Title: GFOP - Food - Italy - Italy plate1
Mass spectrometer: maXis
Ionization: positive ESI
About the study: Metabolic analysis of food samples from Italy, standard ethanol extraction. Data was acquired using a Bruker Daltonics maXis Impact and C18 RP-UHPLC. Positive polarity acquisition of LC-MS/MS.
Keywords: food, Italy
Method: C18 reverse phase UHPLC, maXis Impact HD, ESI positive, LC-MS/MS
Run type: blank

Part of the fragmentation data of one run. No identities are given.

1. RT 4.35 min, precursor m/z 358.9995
204.0433|999, 124.0864|610, 185.9548|413, 358.9997|413, 187.9507|391, 186.0318|364, 212.1037|342, 235.9192|291, 233.9223|236, 357.0024|197, 122.0697|193, 123.0776|144, 171.9600|119, 147.9599|93, 169.9553|82, 95.0575|70, 170.9664|68, 172.9647|65

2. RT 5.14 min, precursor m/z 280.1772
137.0587|999, 110.0694|398, 156.0766|172, 124.0875|94, 138.0623|71, 108.0426|59, 210.0866|54, 204.0415|52, 156.0070|50, 152.0846|49, 122.0706|46

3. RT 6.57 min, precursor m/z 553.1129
553.1135|999, 361.1685|805, 176.1430|507, 240.1054|345, 192.1370|236, 204.0445|182, 362.1710|136, 124.0877|97, 137.0605|88, 298.1432|74, 384.2176|72, 370.2372|71, 368.2249|63, 193.0842|60, 432.1806|52, 297.2043|40, 538.0803|37, 271.0591|36

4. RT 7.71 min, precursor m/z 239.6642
218.1340|999, 204.1165|830, 196.1028|383, 181.0868|340, 143.0717|324, 182.0882|318, 189.0966|298, 174.0774|250, 167.0713|180, 203.1108|173, 129.0557|170, 165.1028|166, 137.0451|165, 137.0710|152, 118.0664|132, 175.0854|124, 157.0873|117, 150.0790|116

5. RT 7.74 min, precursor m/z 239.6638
218.1339|999, 204.1185|909, 143.0719|479, 196.1041|380, 189.0966|322, 182.0885|313, 167.0728|311, 203.1130|277, 181.0870|267, 174.0791|242, 151.0876|235, 129.0562|163, 175.0850|160, 135.0559|117, 165.1028|116, 190.1031|116, 137.0457|109, 230.0965|102

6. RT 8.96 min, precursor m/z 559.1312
559.1309|999, 223.0619|98, 301.0539|75, 225.0577|72, 357.0682|65, 355.0708|56, 224.0611|54, 299.0654|53, 287.0072|43

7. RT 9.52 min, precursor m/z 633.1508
633.1493|999, 357.0663|127, 223.0633|125, 355.0718|114, 299.0622|71, 287.0092|64, 225.0605|63, 301.0583|58, 285.0137|52, 300.0688|50, 224.0631|41, 356.0731|36, 361.0329|36, 359.0280|34, 358.0713|33, 371.0984|32, 227.0409|31, 431.0831|25

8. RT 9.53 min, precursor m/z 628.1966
355.0695|999, 223.0623|550, 299.0616|455, 356.0683|400, 285.0082|300, 359.0263|211, 225.0418|194, 371.1021|173, 224.0635|171, 357.0664|164, 281.0527|163, 300.0589|123, 429.0845|103, 91.0577|99, 167.0559|87, 286.0094|86, 625.0327|72, 287.0073|71

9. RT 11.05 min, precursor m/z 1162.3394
1162.3323|999, 309.2782|728, 310.2823|140, 1159.8555|73, 1160.3267|41, 266.2587|37, 265.2564|33

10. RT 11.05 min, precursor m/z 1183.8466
1183.8402|999, 309.2781|741, 310.2813|132, 1181.8654|65, 613.4318|53, 311.2847|46

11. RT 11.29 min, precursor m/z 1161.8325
1161.8312|999, 309.2784|804, 310.2751|132, 1159.8572|67, 265.2503|61, 569.4044|60

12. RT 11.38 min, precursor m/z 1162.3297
1162.3301|999, 309.2773|451, 265.2540|62, 310.2809|57, 1160.3583|47, 1159.8414|41

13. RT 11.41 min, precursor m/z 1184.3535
1184.3455|999, 309.2794|422, 310.2819|104, 1182.3661|51, 1181.3582|43

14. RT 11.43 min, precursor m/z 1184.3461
1184.3452|999, 309.2773|380, 310.2806|111, 1181.8628|27, 1182.3684|23

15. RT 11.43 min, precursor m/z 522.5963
522.5967|999

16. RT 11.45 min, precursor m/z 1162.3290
1162.3330|999, 309.2793|371, 310.2829|63, 265.2488|55, 1159.8501|35, 311.2849|31, 111.1169|24

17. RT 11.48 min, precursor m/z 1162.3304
1162.3340|999, 309.2798|375, 310.2796|43, 1159.3550|37, 265.2466|36, 1159.8634|34

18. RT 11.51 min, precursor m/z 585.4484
585.4501|999, 115.9619|41, 529.3946|37

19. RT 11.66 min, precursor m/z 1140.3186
1140.3196|999, 309.2746|258, 310.2795|69, 1136.8260|64, 1137.3386|58, 1137.8348|45

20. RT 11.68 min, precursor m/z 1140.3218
1140.3180|999, 309.2767|295, 1137.8361|64, 1137.3333|52, 310.2843|52, 1136.7996|51, 1136.3115|39, 1138.3315|38

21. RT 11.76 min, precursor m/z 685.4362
685.4371|999, 685.3021|7

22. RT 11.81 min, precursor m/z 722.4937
685.4370|999, 686.4393|264, 551.3282|223, 607.3921|202, 495.2670|173, 663.4551|138, 552.3322|76, 664.4573|76, 608.3961|76, 496.2703|68, 439.2061|32

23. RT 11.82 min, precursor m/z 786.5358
124.0870|999, 125.0820|367, 607.3929|149, 551.3307|142, 663.4531|126, 123.0915|121, 495.2633|109, 664.4633|72, 608.3979|63, 552.3281|53, 126.1042|50, 126.0669|42, 496.2559|37

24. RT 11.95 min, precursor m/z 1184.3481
1184.3457|999, 309.2787|293, 310.2856|30, 1181.8572|28, 1181.3823|20, 745.5031|19, 613.4309|18, 265.2559|18, 121.1004|17

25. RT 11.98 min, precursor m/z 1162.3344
1162.3322|999, 309.2778|215, 310.2848|58, 1160.3514|33, 1159.3492|28, 265.2481|22, 1159.8762|19, 569.4011|16

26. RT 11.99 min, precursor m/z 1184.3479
1184.3448|999, 309.2788|213, 310.2805|49, 1181.8690|39, 1181.3749|31, 265.2546|25, 1182.3907|25

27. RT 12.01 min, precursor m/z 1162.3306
1162.3311|999, 309.2778|274, 310.2815|38, 1159.8427|29, 1159.3611|27, 1160.3546|23, 311.2903|16

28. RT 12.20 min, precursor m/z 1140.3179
1140.3232|999, 309.2797|231, 1136.8137|50, 310.2834|43, 1136.3336|38, 1137.8291|33

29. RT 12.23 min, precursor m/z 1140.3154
1140.3171|999, 309.2786|145, 1136.8224|85, 310.2836|67, 1137.8400|52, 1136.3090|37, 265.2506|31, 1137.3074|26

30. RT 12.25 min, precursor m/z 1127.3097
1127.3086|999, 309.2777|126, 310.2792|79, 283.2633|49, 1125.3390|41

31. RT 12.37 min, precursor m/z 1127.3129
1127.3116|999, 309.2765|209, 310.2869|61, 283.2614|46

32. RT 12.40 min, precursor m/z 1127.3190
1127.3113|999, 309.2779|191, 283.2610|60, 1124.8287|41

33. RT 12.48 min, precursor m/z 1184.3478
1184.3467|999, 309.2783|144, 310.2812|37, 1181.3751|17, 1181.8431|17, 1182.3793|13, 135.1191|12

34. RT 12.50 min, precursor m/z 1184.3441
1184.3475|999, 309.2787|189, 310.2808|47, 1181.8694|21, 265.2519|20, 1181.3934|20, 1182.3759|12, 311.2892|11, 247.2442|10, 135.1167|10

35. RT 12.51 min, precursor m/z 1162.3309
1162.3345|999, 309.2784|169, 310.2816|48, 265.2541|29, 1159.8396|26, 1160.3602|24, 1159.3580|17, 247.2455|16, 525.3820|14

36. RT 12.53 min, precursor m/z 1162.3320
1162.3324|999, 309.2791|169, 1159.3599|25, 310.2870|20, 1159.8547|15, 1160.3657|15, 311.2871|14, 265.2496|13, 701.5092|12

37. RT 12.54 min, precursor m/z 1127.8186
1127.8173|999, 309.2822|139, 310.2853|67, 283.2660|57

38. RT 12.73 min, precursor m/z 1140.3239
1140.3187|999, 309.2789|129, 1136.8218|48, 265.2565|29, 310.2833|29, 1136.3411|23, 1137.8365|20, 1138.3174|18

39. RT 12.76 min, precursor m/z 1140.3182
1140.3226|999, 309.2798|152, 1136.8229|53, 1136.3177|41, 1137.8411|28, 310.2761|27, 265.2513|18, 1137.3204|17

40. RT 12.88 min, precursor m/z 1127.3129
1127.3145|999, 309.2832|129, 283.2641|45

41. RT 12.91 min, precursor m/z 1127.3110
1127.3149|999, 309.2823|146, 283.2638|67

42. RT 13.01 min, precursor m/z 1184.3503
1184.3467|999, 309.2794|142, 310.2822|49, 1181.8779|20, 1182.3511|15, 265.2481|13

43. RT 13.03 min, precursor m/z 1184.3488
1184.3473|999, 309.2788|207, 310.2832|45, 1181.8632|30, 265.2495|18, 1182.3715|16, 525.3699|16

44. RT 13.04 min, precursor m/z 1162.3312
1162.3368|999, 309.2792|239, 310.2822|53, 1159.8499|26, 1159.3573|23

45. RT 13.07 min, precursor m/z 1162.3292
1162.3342|999, 309.2789|288, 1159.8254|33, 310.2829|33, 1160.3467|32, 265.2570|27

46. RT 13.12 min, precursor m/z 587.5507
587.5505|999, 107.9668|32
